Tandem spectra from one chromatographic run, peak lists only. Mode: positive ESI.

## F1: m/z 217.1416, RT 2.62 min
peakList = {
    88.970: 8,
    97.100: 9,
    107.085: 9,
    113.092: 9,
    125.095: 10,
    131.104: 12,
    141.042: 8,
    147.064: 9,
    151.074: 14,
    154.042: 10,
    155.107: 9,
    163.110: 9,
    185.114: 11,
    196.084: 9,
    199.092: 24,
    203.026: 9,
    215.124: 17,
    217.143: 100
}

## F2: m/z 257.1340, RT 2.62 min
peakList = {
    99.047: 13,
    100.113: 7,
    105.031: 7,
    111.042: 10,
    131.084: 8,
    139.037: 7,
    155.076: 7,
    163.074: 29,
    173.160: 7,
    199.092: 14,
    200.049: 8,
    221.149: 9,
    224.945: 7,
    226.049: 7,
    237.147: 9,
    240.181: 7,
    255.122: 8,
    257.135: 100
}

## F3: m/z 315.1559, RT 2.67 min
peakList = {
    105.033: 18,
    107.079: 6,
    120.079: 15,
    125.061: 6,
    149.059: 100,
    150.062: 8,
    151.039: 14,
    153.112: 6,
    161.098: 6,
    211.072: 14,
    225.092: 22,
    237.091: 6,
    241.089: 10,
    265.145: 11,
    279.137: 31,
    283.152: 13,
    295.134: 8,
    297.150: 7
}

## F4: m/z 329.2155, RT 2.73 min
peakList = {
    105.033: 8,
    116.069: 3,
    129.112: 4,
    149.059: 44,
    152.067: 3,
    155.105: 12,
    158.090: 4,
    159.135: 3,
    175.119: 11,
    249.090: 3,
    257.189: 4,
    269.189: 4,
    291.190: 3,
    311.125: 4,
    311.204: 6,
    312.127: 3,
    312.189: 6,
    329.217: 100
}

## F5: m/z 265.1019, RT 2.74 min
peakList = {
    97.063: 13,
    108.088: 12,
    119.085: 14,
    133.103: 15,
    141.063: 12,
    155.103: 15,
    161.130: 17,
    165.002: 13,
    181.060: 12,
    187.108: 13,
    189.128: 13,
    203.066: 13,
    207.071: 16,
    216.024: 12,
    239.141: 13,
    263.133: 12,
    263.213: 14,
    265.102: 100
}

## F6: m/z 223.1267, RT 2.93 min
peakList = {
    107.071: 9,
    113.088: 5,
    126.094: 6,
    134.015: 5,
    135.046: 5,
    151.074: 6,
    152.060: 6,
    160.077: 6,
    160.100: 6,
    163.133: 56,
    164.135: 13,
    175.062: 10,
    181.036: 5,
    191.000: 5,
    207.096: 6,
    207.136: 8,
    214.123: 23,
    223.128: 100
}

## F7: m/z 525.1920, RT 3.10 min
peakList = {
    108.019: 7,
    137.057: 5,
    140.046: 7,
    153.055: 14,
    171.063: 5,
    181.049: 100,
    182.052: 14,
    199.057: 16,
    247.064: 5,
    265.140: 7,
    325.092: 15,
    331.152: 12,
    337.104: 6,
    343.099: 33,
    365.134: 14,
    366.141: 11,
    404.454: 5,
    477.200: 5
}

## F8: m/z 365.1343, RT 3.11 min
peakList = {
    105.035: 4,
    107.881: 4,
    111.078: 4,
    121.066: 3,
    123.044: 4,
    147.045: 3,
    166.086: 3,
    167.070: 7,
    178.026: 3,
    234.189: 4,
    251.200: 3,
    316.088: 3,
    323.089: 3,
    329.208: 4,
    354.108: 4,
    363.133: 3,
    363.180: 6,
    365.134: 100
}

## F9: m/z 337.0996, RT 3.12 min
peakList = {
    120.078: 4,
    121.081: 9,
    132.038: 4,
    152.075: 4,
    163.073: 5,
    179.030: 4,
    204.801: 5,
    221.079: 7,
    266.176: 4,
    280.116: 4,
    284.100: 5,
    285.157: 4,
    289.108: 6,
    319.117: 4,
    327.245: 4,
    335.138: 8,
    335.180: 25,
    337.104: 100
}

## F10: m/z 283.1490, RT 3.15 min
peakList = {
    101.096: 9,
    109.068: 11,
    147.079: 10,
    154.077: 19,
    159.115: 15,
    165.074: 14,
    167.031: 13,
    178.034: 9,
    183.142: 9,
    196.083: 9,
    224.093: 9,
    225.093: 14,
    240.101: 9,
    253.085: 61,
    254.089: 21,
    281.138: 14,
    281.222: 9,
    283.150: 100
}

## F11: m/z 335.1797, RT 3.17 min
peakList = {
    96.051: 12,
    105.073: 18,
    106.034: 14,
    131.028: 12,
    131.072: 18,
    149.059: 28,
    150.059: 28,
    163.072: 12,
    165.022: 12,
    166.084: 12,
    167.069: 13,
    176.074: 13,
    185.114: 12,
    219.100: 15,
    251.123: 20,
    270.138: 12,
    308.070: 17,
    335.180: 100
}

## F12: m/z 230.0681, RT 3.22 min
peakList = {
    105.032: 37,
    106.037: 3,
    145.014: 2,
    149.059: 100,
    150.062: 15,
    178.999: 4,
    180.003: 2,
    197.010: 5,
    211.095: 66,
    212.097: 14,
    213.100: 2,
    215.024: 2,
    230.068: 34
}

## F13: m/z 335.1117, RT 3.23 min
peakList = {
    149.058: 43,
    150.064: 58,
    211.047: 23,
    230.069: 100,
    232.061: 25,
    242.089: 25,
    262.066: 23,
    267.049: 28,
    290.127: 25,
    290.184: 20,
    295.037: 20,
    299.182: 30,
    300.065: 21,
    312.078: 22,
    313.038: 20,
    327.169: 22,
    333.119: 29,
    333.162: 42
}

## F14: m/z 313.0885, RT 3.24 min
peakList = {
    105.033: 37,
    107.051: 12,
    123.076: 15,
    131.085: 14,
    149.059: 100,
    151.040: 63,
    169.050: 13,
    171.118: 11,
    211.072: 12,
    237.092: 16,
    241.091: 17,
    251.103: 14,
    275.098: 12,
    279.137: 52,
    279.194: 17,
    295.079: 20,
    296.183: 15,
    297.151: 28
}

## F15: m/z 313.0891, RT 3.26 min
peakList = {
    91.055: 12,
    105.032: 36,
    111.078: 9,
    123.043: 10,
    143.053: 9,
    149.060: 100,
    151.074: 12,
    166.053: 10,
    179.107: 10,
    181.087: 14,
    209.118: 16,
    249.153: 9,
    268.018: 9,
    279.156: 15,
    295.079: 13,
    297.167: 10,
    297.209: 10,
    311.142: 9
}

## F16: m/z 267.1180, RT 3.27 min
peakList = {
    133.100: 8,
    152.063: 10,
    163.026: 8,
    171.100: 8,
    173.105: 8,
    174.074: 9,
    191.103: 10,
    199.074: 8,
    205.125: 11,
    209.117: 10,
    227.038: 14,
    231.134: 8,
    233.151: 10,
    247.128: 11,
    248.155: 8,
    249.147: 12,
    265.137: 11,
    267.119: 100
}

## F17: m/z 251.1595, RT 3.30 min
peakList = {
    97.099: 7,
    107.086: 7,
    123.111: 7,
    132.041: 9,
    149.060: 6,
    152.075: 8,
    177.050: 9,
    195.080: 8,
    204.167: 7,
    206.032: 7,
    211.119: 6,
    213.115: 8,
    218.074: 6,
    229.093: 6,
    233.150: 7,
    235.168: 7,
    237.039: 6,
    251.161: 100
}

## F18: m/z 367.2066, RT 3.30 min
peakList = {
    145.062: 5,
    167.069: 6,
    169.119: 4,
    222.132: 5,
    251.124: 28,
    262.127: 5,
    264.104: 5,
    273.044: 4,
    291.156: 6,
    293.127: 8,
    303.176: 4,
    309.168: 18,
    310.162: 4,
    331.196: 4,
    365.134: 100,
    365.189: 16,
    365.249: 4,
    367.209: 60
}

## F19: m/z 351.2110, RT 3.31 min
peakList = {
    95.086: 3,
    151.079: 3,
    157.021: 3,
    180.058: 3,
    186.122: 4,
    199.060: 3,
    205.121: 4,
    207.063: 3,
    252.086: 3,
    275.092: 4,
    279.116: 3,
    293.169: 3,
    297.190: 3,
    333.214: 5,
    349.157: 9,
    349.200: 12,
    349.369: 3,
    351.213: 100
}

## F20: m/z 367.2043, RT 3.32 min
peakList = {
    108.088: 4,
    159.113: 5,
    163.074: 6,
    167.069: 4,
    175.107: 4,
    195.097: 5,
    201.074: 4,
    233.084: 4,
    251.123: 33,
    276.177: 4,
    287.192: 5,
    309.164: 18,
    331.195: 6,
    347.182: 5,
    365.135: 100,
    365.191: 21,
    365.253: 4,
    367.207: 51
}

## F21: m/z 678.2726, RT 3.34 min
peakList = {
    107.091: 9,
    167.069: 12,
    195.078: 8,
    197.079: 24,
    229.130: 9,
    285.110: 10,
    331.115: 19,
    335.179: 27,
    337.101: 74,
    337.148: 12,
    338.104: 11,
    339.115: 9,
    365.135: 100,
    365.194: 14,
    366.137: 32,
    367.204: 13,
    385.121: 10,
    510.122: 9
}

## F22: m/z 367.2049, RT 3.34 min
peakList = {
    177.091: 3,
    181.052: 3,
    185.098: 3,
    195.094: 3,
    199.063: 3,
    237.024: 3,
    251.124: 10,
    268.061: 4,
    269.035: 4,
    273.094: 4,
    273.193: 3,
    281.756: 3,
    305.109: 4,
    315.122: 4,
    349.195: 5,
    365.135: 100,
    365.193: 19,
    367.206: 40
}

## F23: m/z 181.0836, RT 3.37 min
peakList = {
    101.092: 8,
    105.033: 100,
    106.036: 10,
    109.061: 9,
    111.085: 9,
    121.064: 8,
    123.044: 35,
    124.042: 8,
    125.050: 11,
    146.041: 8,
    147.042: 10,
    161.058: 9,
    163.132: 15,
    164.135: 9,
    168.052: 8,
    170.030: 9,
    171.051: 11,
    179.062: 15
}

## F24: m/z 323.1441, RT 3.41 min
peakList = {
    95.087: 8,
    99.042: 12,
    127.074: 7,
    218.112: 8,
    219.151: 8,
    225.159: 9,
    227.143: 7,
    229.089: 11,
    245.111: 8,
    250.110: 8,
    262.134: 8,
    277.083: 8,
    280.136: 9,
    285.066: 13,
    285.275: 7,
    305.176: 11,
    321.165: 11,
    323.146: 100
}

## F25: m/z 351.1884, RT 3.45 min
peakList = {
    109.073: 36,
    132.100: 67,
    139.036: 39,
    145.098: 28,
    154.124: 35,
    156.038: 61,
    170.057: 76,
    171.063: 31,
    181.131: 41,
    195.094: 25,
    219.097: 25,
    221.079: 25,
    225.111: 39,
    227.091: 26,
    253.103: 51,
    307.155: 33,
    317.663: 26,
    349.198: 100
}

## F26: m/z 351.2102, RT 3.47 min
peakList = {
    93.070: 9,
    121.031: 10,
    123.034: 10,
    140.045: 15,
    170.058: 29,
    171.063: 25,
    181.131: 22,
    183.102: 9,
    195.075: 16,
    207.100: 19,
    215.037: 9,
    221.070: 9,
    225.109: 33,
    289.058: 9,
    341.161: 9,
    349.164: 14,
    349.197: 24,
    351.213: 100
}

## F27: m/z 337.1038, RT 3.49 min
peakList = {
    95.072: 3,
    105.032: 3,
    115.055: 4,
    118.066: 4,
    119.019: 3,
    131.015: 4,
    139.115: 3,
    155.106: 4,
    251.231: 4,
    257.095: 3,
    261.150: 3,
    272.132: 3,
    288.119: 4,
    292.067: 4,
    298.092: 4,
    335.138: 5,
    335.185: 29,
    337.103: 100
}

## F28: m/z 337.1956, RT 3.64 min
peakList = {
    120.086: 22,
    125.096: 29,
    177.091: 24,
    205.048: 24,
    206.163: 19,
    209.042: 20,
    217.124: 20,
    251.092: 19,
    254.177: 22,
    260.100: 19,
    265.142: 24,
    266.147: 21,
    282.093: 19,
    287.134: 21,
    287.168: 23,
    335.151: 24,
    335.183: 86,
    337.199: 100
}

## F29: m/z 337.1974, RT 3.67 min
peakList = {
    91.052: 15,
    133.062: 12,
    137.096: 14,
    151.072: 14,
    155.113: 13,
    159.117: 21,
    169.018: 12,
    193.151: 12,
    233.077: 12,
    250.041: 12,
    253.888: 12,
    285.177: 12,
    291.198: 13,
    295.701: 17,
    302.197: 12,
    335.180: 56,
    335.218: 29,
    337.198: 100
}

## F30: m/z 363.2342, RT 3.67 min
peakList = {
    105.032: 26,
    106.036: 38,
    109.101: 23,
    126.107: 19,
    129.090: 27,
    155.106: 36,
    163.075: 100,
    164.078: 22,
    173.118: 51,
    195.096: 40,
    211.097: 29,
    292.191: 25,
    325.197: 21,
    327.214: 24,
    343.198: 24,
    345.226: 51,
    346.231: 23,
    361.239: 22
}

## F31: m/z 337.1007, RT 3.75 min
peakList = {
    109.030: 5,
    137.091: 4,
    141.101: 4,
    145.096: 4,
    178.098: 4,
    187.056: 5,
    194.090: 5,
    208.080: 5,
    247.098: 4,
    249.112: 5,
    249.146: 4,
    279.099: 4,
    283.091: 6,
    285.140: 7,
    335.183: 54,
    335.224: 7,
    335.255: 7,
    337.103: 100
}

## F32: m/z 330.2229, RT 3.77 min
peakList = {
    105.032: 29,
    125.060: 7,
    149.059: 100,
    149.093: 7,
    155.066: 6,
    155.103: 12,
    165.066: 6,
    165.130: 6,
    209.116: 14,
    209.157: 6,
    210.125: 6,
    224.090: 7,
    277.181: 6,
    295.189: 21,
    296.185: 18,
    298.167: 7,
    299.093: 9,
    326.670: 6
}

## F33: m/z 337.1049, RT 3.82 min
peakList = {
    121.066: 4,
    155.106: 4,
    165.043: 4,
    167.069: 7,
    189.063: 4,
    191.102: 4,
    193.130: 4,
    201.099: 4,
    215.093: 4,
    223.043: 4,
    239.101: 4,
    277.145: 6,
    295.024: 6,
    301.078: 5,
    321.161: 4,
    335.148: 7,
    335.181: 19,
    337.103: 100
}

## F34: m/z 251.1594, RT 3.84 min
peakList = {
    105.038: 12,
    117.068: 7,
    125.098: 8,
    131.076: 7,
    147.122: 8,
    159.047: 8,
    175.015: 9,
    185.076: 7,
    191.104: 7,
    205.057: 7,
    209.068: 8,
    215.017: 7,
    222.109: 10,
    233.149: 7,
    238.047: 7,
    249.143: 28,
    249.193: 7,
    251.161: 100
}

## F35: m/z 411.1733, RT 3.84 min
peakList = {
    105.033: 4,
    197.013: 4,
    201.104: 2,
    209.157: 2,
    217.083: 100,
    218.084: 13,
    223.076: 3,
    232.084: 3,
    235.094: 2,
    245.141: 3,
    283.199: 2,
    351.143: 3,
    361.244: 2,
    377.234: 3,
    409.192: 3,
    409.227: 2
}

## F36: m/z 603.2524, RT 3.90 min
peakList = {
    132.089: 8,
    135.078: 5,
    137.056: 5,
    190.051: 5,
    209.081: 8,
    233.122: 5,
    261.105: 22,
    341.212: 7,
    365.134: 100,
    365.187: 7,
    366.138: 29,
    367.149: 13,
    367.182: 6,
    413.228: 5,
    473.225: 5,
    507.221: 6,
    574.323: 5,
    601.166: 5
}

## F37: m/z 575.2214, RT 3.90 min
peakList = {
    115.089: 7,
    167.067: 12,
    205.082: 8,
    208.126: 7,
    235.084: 7,
    261.108: 44,
    301.184: 7,
    337.101: 100,
    338.110: 28,
    365.132: 19,
    366.137: 11,
    370.126: 10,
    410.204: 9,
    432.662: 7,
    460.932: 8,
    488.694: 7,
    523.363: 9,
    549.214: 7
}

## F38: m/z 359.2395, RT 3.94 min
peakList = {
    105.032: 38,
    106.038: 4,
    125.097: 7,
    163.074: 100,
    164.078: 16,
    167.065: 6,
    217.142: 5,
    219.059: 4,
    232.055: 4,
    245.068: 4,
    265.175: 6,
    275.115: 8,
    277.077: 4,
    277.103: 4,
    297.114: 5,
    327.215: 8,
    357.201: 4,
    359.235: 8
}

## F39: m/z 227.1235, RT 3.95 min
peakList = {
    99.044: 5,
    104.042: 4,
    121.103: 4,
    127.004: 4,
    127.074: 5,
    127.109: 10,
    149.060: 11,
    150.063: 4,
    155.054: 3,
    155.107: 4,
    163.029: 4,
    167.107: 5,
    171.081: 4,
    185.981: 4,
    204.079: 3,
    208.092: 4,
    209.152: 7,
    227.124: 100
}

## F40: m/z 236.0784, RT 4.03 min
peakList = {
    105.033: 29,
    117.089: 8,
    123.044: 2,
    155.069: 4,
    163.075: 100,
    177.091: 2,
    219.147: 2,
    236.080: 21
}

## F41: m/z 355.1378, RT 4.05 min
peakList = {
    123.087: 10,
    127.081: 9,
    155.078: 13,
    163.075: 17,
    191.089: 9,
    214.068: 11,
    235.089: 12,
    236.081: 100,
    236.113: 10,
    237.082: 9,
    250.105: 9,
    261.140: 11,
    291.070: 12,
    311.060: 9,
    339.178: 17,
    353.182: 10,
    353.226: 16,
    355.136: 19
}

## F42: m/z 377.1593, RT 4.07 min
peakList = {
    105.031: 4,
    123.081: 3,
    137.063: 3,
    145.067: 3,
    149.061: 5,
    160.993: 4,
    179.002: 7,
    197.010: 9,
    206.084: 5,
    215.021: 3,
    219.038: 3,
    258.100: 100,
    259.105: 11,
    260.097: 4,
    277.073: 7,
    295.082: 9,
    296.091: 4,
    313.098: 5
}

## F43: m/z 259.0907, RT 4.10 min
peakList = {
    105.069: 6,
    116.963: 6,
    136.118: 5,
    149.130: 5,
    152.058: 6,
    164.078: 13,
    165.080: 6,
    166.094: 5,
    167.140: 11,
    193.152: 5,
    203.106: 6,
    211.128: 6,
    219.224: 6,
    225.140: 8,
    227.163: 6,
    233.016: 5,
    239.184: 5,
    259.093: 100
}

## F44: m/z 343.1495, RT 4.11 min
peakList = {
    105.033: 66,
    106.035: 9,
    109.105: 6,
    123.081: 6,
    135.083: 6,
    137.060: 6,
    155.103: 10,
    157.103: 6,
    163.074: 100,
    163.110: 10,
    163.133: 6,
    164.078: 26,
    165.082: 6,
    230.067: 6,
    236.067: 7,
    255.179: 8,
    291.199: 11,
    309.208: 13
}

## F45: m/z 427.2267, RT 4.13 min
peakList = {
    119.088: 7,
    124.075: 8,
    134.098: 7,
    137.098: 8,
    169.082: 8,
    172.092: 7,
    235.191: 8,
    255.110: 7,
    255.176: 12,
    272.109: 8,
    275.201: 7,
    323.183: 8,
    377.224: 10,
    377.269: 11,
    395.253: 10,
    425.218: 28,
    425.249: 30,
    427.231: 100
}

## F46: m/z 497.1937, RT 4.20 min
peakList = {
    105.033: 15,
    113.061: 10,
    137.054: 17,
    177.059: 11,
    185.101: 11,
    239.129: 14,
    259.092: 65,
    260.096: 20,
    261.109: 89,
    262.112: 18,
    407.238: 12,
    419.074: 10,
    435.265: 11,
    463.317: 15,
    479.292: 16,
    479.330: 11,
    495.306: 12,
    497.198: 100
}

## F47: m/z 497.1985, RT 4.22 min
peakList = {
    117.068: 7,
    145.096: 4,
    147.117: 8,
    150.064: 5,
    210.153: 4,
    259.092: 100,
    260.097: 27,
    261.108: 42,
    262.110: 8,
    289.166: 4,
    301.141: 4,
    318.262: 4,
    326.167: 4,
    342.153: 4,
    438.179: 6,
    461.319: 5,
    463.302: 9,
    497.199: 41
}

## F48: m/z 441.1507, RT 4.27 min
peakList = {
    105.032: 15,
    145.062: 15,
    161.061: 20,
    223.073: 14,
    237.087: 14,
    266.093: 30,
    277.089: 17,
    279.098: 15,
    322.116: 28,
    323.127: 15,
    334.121: 20,
    352.132: 100,
    393.132: 32,
    405.133: 33,
    411.143: 16,
    412.142: 22,
    423.144: 16,
    441.149: 21
}

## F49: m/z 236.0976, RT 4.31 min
peakList = {
    105.032: 42,
    111.047: 9,
    117.116: 9,
    145.065: 8,
    149.096: 8,
    153.016: 9,
    163.075: 100,
    177.083: 8,
    195.107: 10,
    201.125: 9,
    202.110: 10,
    215.023: 9,
    217.110: 9,
    225.111: 9,
    226.096: 11,
    234.080: 10,
    234.107: 9,
    236.100: 13
}

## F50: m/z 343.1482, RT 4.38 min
peakList = {
    105.033: 63,
    106.035: 10,
    109.068: 10,
    141.068: 7,
    163.075: 100,
    164.081: 23,
    194.090: 8,
    241.168: 7,
    249.118: 8,
    256.098: 8,
    290.225: 7,
    291.201: 8,
    293.207: 8,
    297.142: 7,
    304.029: 7,
    309.212: 8,
    311.213: 11,
    341.165: 7
}

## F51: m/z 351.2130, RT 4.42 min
peakList = {
    97.067: 6,
    151.074: 8,
    155.106: 7,
    181.084: 7,
    183.098: 6,
    193.122: 7,
    203.179: 7,
    208.091: 7,
    211.131: 8,
    241.109: 7,
    258.093: 9,
    261.149: 7,
    267.208: 6,
    272.817: 8,
    291.188: 6,
    318.237: 7,
    349.197: 14,
    351.213: 100
}

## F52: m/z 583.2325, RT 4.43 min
peakList = {
    105.069: 9,
    107.083: 9,
    119.083: 8,
    143.086: 9,
    144.109: 8,
    157.101: 8,
    187.108: 8,
    193.109: 9,
    204.093: 8,
    339.144: 8,
    353.876: 10,
    369.227: 8,
    370.198: 10,
    373.879: 10,
    403.175: 8,
    569.312: 8,
    581.374: 19,
    583.234: 100
}

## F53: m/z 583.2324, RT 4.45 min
peakList = {
    95.084: 7,
    116.061: 7,
    151.108: 7,
    209.157: 7,
    227.067: 10,
    250.114: 7,
    268.158: 9,
    277.216: 7,
    296.207: 7,
    296.251: 7,
    317.181: 8,
    332.205: 7,
    365.132: 12,
    427.179: 8,
    447.236: 7,
    549.304: 10,
    581.370: 28,
    583.234: 100
}

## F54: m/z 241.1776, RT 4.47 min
peakList = {
    105.033: 64,
    106.037: 15,
    107.085: 12,
    109.101: 8,
    117.087: 7,
    125.094: 31,
    153.050: 7,
    153.090: 7,
    157.103: 7,
    163.074: 100,
    164.078: 25,
    192.038: 8,
    198.046: 9,
    201.113: 7,
    211.171: 8,
    223.107: 10,
    231.105: 8,
    241.181: 11
}

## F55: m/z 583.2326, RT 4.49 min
peakList = {
    95.085: 7,
    141.070: 11,
    143.083: 8,
    160.085: 8,
    171.107: 9,
    181.128: 10,
    193.084: 8,
    267.157: 10,
    268.161: 10,
    365.128: 9,
    390.722: 7,
    458.251: 7,
    499.144: 8,
    523.207: 10,
    580.350: 8,
    580.374: 10,
    581.350: 15,
    583.236: 100
}

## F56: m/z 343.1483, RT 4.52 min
peakList = {
    105.033: 49,
    106.038: 8,
    143.091: 5,
    153.087: 5,
    155.107: 5,
    163.075: 100,
    164.078: 15,
    182.097: 5,
    209.076: 5,
    218.206: 5,
    259.088: 5,
    277.221: 4,
    291.197: 5,
    293.206: 6,
    295.130: 5,
    307.189: 6,
    308.290: 4,
    309.206: 5
}

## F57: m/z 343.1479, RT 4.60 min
peakList = {
    95.085: 5,
    97.061: 8,
    105.033: 37,
    114.065: 5,
    135.006: 5,
    147.049: 7,
    151.074: 5,
    163.074: 100,
    164.075: 12,
    173.139: 5,
    197.012: 5,
    238.161: 5,
    240.230: 6,
    245.142: 5,
    247.173: 5,
    291.198: 6,
    309.217: 5,
    322.154: 5
}

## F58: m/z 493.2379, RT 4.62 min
peakList = {
    95.083: 7,
    105.033: 8,
    138.056: 8,
    139.105: 8,
    141.067: 6,
    154.058: 6,
    157.085: 7,
    181.119: 7,
    244.163: 7,
    247.167: 7,
    310.198: 7,
    323.272: 6,
    327.151: 7,
    455.275: 9,
    465.198: 7,
    477.287: 8,
    491.285: 10,
    493.240: 100
}

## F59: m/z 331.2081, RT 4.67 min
peakList = {
    99.085: 3,
    105.033: 16,
    125.095: 6,
    143.109: 5,
    149.059: 100,
    150.062: 12,
    171.102: 25,
    172.103: 4,
    189.110: 25,
    201.162: 5,
    246.139: 4,
    277.215: 4,
    279.194: 17,
    279.237: 5,
    280.196: 5,
    295.218: 4,
    297.207: 5,
    313.203: 8
}

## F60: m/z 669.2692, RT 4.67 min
peakList = {
    109.063: 9,
    119.085: 16,
    121.062: 16,
    133.064: 9,
    142.075: 9,
    173.063: 9,
    189.115: 9,
    209.050: 15,
    211.059: 9,
    231.138: 10,
    295.223: 11,
    343.150: 14,
    353.198: 9,
    385.177: 10,
    415.196: 12,
    483.263: 9,
    667.352: 13,
    669.275: 100
}

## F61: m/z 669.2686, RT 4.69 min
peakList = {
    95.048: 10,
    105.070: 7,
    117.074: 5,
    131.081: 9,
    163.072: 8,
    167.081: 5,
    169.104: 5,
    179.046: 5,
    227.129: 7,
    316.282: 9,
    351.173: 5,
    365.135: 6,
    411.268: 5,
    429.193: 8,
    509.202: 5,
    528.254: 8,
    529.261: 5,
    669.272: 100
}

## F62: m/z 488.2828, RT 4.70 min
peakList = {
    97.100: 7,
    121.097: 5,
    125.098: 5,
    135.081: 5,
    209.116: 9,
    210.124: 6,
    225.110: 5,
    227.127: 48,
    245.138: 30,
    246.138: 12,
    259.086: 6,
    283.154: 5,
    367.209: 5,
    451.298: 5,
    453.245: 100,
    454.249: 14,
    455.268: 8,
    485.185: 5
}

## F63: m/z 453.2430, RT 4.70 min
peakList = {
    132.018: 6,
    137.128: 6,
    197.121: 6,
    209.093: 6,
    211.160: 10,
    221.153: 7,
    227.128: 9,
    228.127: 9,
    243.129: 6,
    275.091: 7,
    325.191: 6,
    384.237: 7,
    387.248: 7,
    391.265: 7,
    393.103: 7,
    418.279: 10,
    451.247: 7,
    453.245: 100
}

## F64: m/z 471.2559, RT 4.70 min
peakList = {
    97.061: 16,
    209.114: 21,
    210.114: 14,
    227.126: 77,
    228.125: 24,
    233.076: 13,
    245.138: 27,
    246.146: 16,
    251.196: 13,
    261.108: 32,
    283.153: 73,
    350.209: 12,
    435.271: 30,
    453.248: 100,
    453.328: 15,
    454.245: 18,
    455.253: 12,
    468.320: 12
}

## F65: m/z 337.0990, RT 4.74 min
peakList = {
    105.035: 3,
    129.091: 6,
    145.043: 4,
    160.974: 3,
    177.092: 5,
    185.117: 3,
    195.039: 3,
    211.073: 4,
    211.137: 4,
    224.158: 3,
    275.075: 4,
    277.212: 4,
    278.094: 3,
    300.230: 3,
    302.163: 3,
    335.181: 14,
    335.217: 5,
    337.103: 100
}

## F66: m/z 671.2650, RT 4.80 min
peakList = {
    129.065: 21,
    155.080: 19,
    159.078: 15,
    161.090: 14,
    333.204: 18,
    352.192: 15,
    353.234: 15,
    410.229: 15,
    423.236: 15,
    473.295: 14,
    486.285: 23,
    498.292: 14,
    501.755: 15,
    521.240: 14,
    653.407: 17,
    667.317: 19,
    668.346: 30,
    669.271: 100
}

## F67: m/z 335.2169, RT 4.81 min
peakList = {
    95.087: 5,
    105.037: 10,
    106.036: 8,
    119.086: 6,
    122.920: 5,
    137.059: 6,
    149.058: 16,
    150.062: 19,
    151.079: 6,
    167.069: 5,
    244.113: 6,
    269.071: 6,
    274.192: 6,
    280.163: 6,
    281.218: 6,
    300.064: 6,
    333.201: 24,
    335.218: 100
}

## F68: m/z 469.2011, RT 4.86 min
peakList = {
    95.087: 3,
    105.069: 10,
    107.084: 3,
    119.083: 3,
    141.089: 3,
    147.115: 4,
    167.000: 3,
    175.110: 3,
    175.148: 3,
    227.130: 4,
    240.138: 3,
    261.112: 11,
    291.147: 3,
    325.198: 3,
    392.206: 4,
    409.176: 7,
    467.254: 4,
    469.204: 100
}

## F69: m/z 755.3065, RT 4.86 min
peakList = {
    128.063: 6,
    147.119: 7,
    167.086: 8,
    187.112: 12,
    195.114: 10,
    196.123: 8,
    229.125: 7,
    269.144: 8,
    288.291: 7,
    313.177: 10,
    354.318: 7,
    395.205: 7,
    473.256: 7,
    568.540: 10,
    614.274: 14,
    733.934: 7,
    753.447: 8,
    755.307: 100
}

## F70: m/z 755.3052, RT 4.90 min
peakList = {
    107.084: 10,
    118.073: 11,
    149.062: 7,
    155.083: 7,
    167.086: 10,
    169.101: 7,
    184.075: 7,
    195.117: 15,
    219.123: 7,
    253.159: 14,
    272.168: 7,
    335.159: 7,
    455.206: 13,
    575.242: 11,
    613.288: 9,
    655.936: 8,
    705.413: 7,
    755.308: 100
}

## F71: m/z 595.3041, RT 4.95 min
peakList = {
    93.069: 5,
    137.061: 5,
    149.057: 5,
    163.075: 6,
    197.146: 5,
    245.145: 6,
    263.165: 5,
    263.194: 5,
    281.159: 6,
    337.100: 12,
    343.159: 7,
    348.222: 6,
    421.238: 6,
    543.373: 7,
    566.669: 6,
    592.328: 6,
    593.331: 22,
    595.309: 100
}

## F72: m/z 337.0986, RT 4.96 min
peakList = {
    108.018: 19,
    157.081: 18,
    160.065: 21,
    193.025: 21,
    204.076: 21,
    223.094: 21,
    239.119: 18,
    244.204: 21,
    245.084: 18,
    247.170: 23,
    257.105: 22,
    259.210: 19,
    275.079: 18,
    275.197: 18,
    279.149: 18,
    317.210: 18,
    335.174: 19,
    335.217: 100
}

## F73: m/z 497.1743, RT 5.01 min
peakList = {
    95.016: 10,
    135.080: 10,
    135.117: 9,
    145.098: 9,
    167.111: 9,
    221.147: 10,
    233.076: 13,
    261.113: 32,
    318.025: 12,
    366.981: 10,
    367.732: 10,
    443.288: 10,
    461.290: 20,
    475.703: 10,
    477.312: 12,
    480.288: 10,
    495.304: 12,
    497.178: 100
}

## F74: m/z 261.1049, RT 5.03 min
peakList = {
    99.044: 58,
    99.082: 46,
    102.046: 52,
    105.032: 54,
    174.994: 42,
    181.092: 40,
    181.127: 46,
    197.079: 40,
    200.085: 46,
    209.117: 42,
    209.145: 42,
    217.156: 52,
    227.159: 100,
    235.063: 50,
    240.116: 46,
    242.148: 48,
    243.130: 52,
    255.046: 50
}

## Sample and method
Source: Homo sapiens
MS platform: maXis
Material: skin swab
Project: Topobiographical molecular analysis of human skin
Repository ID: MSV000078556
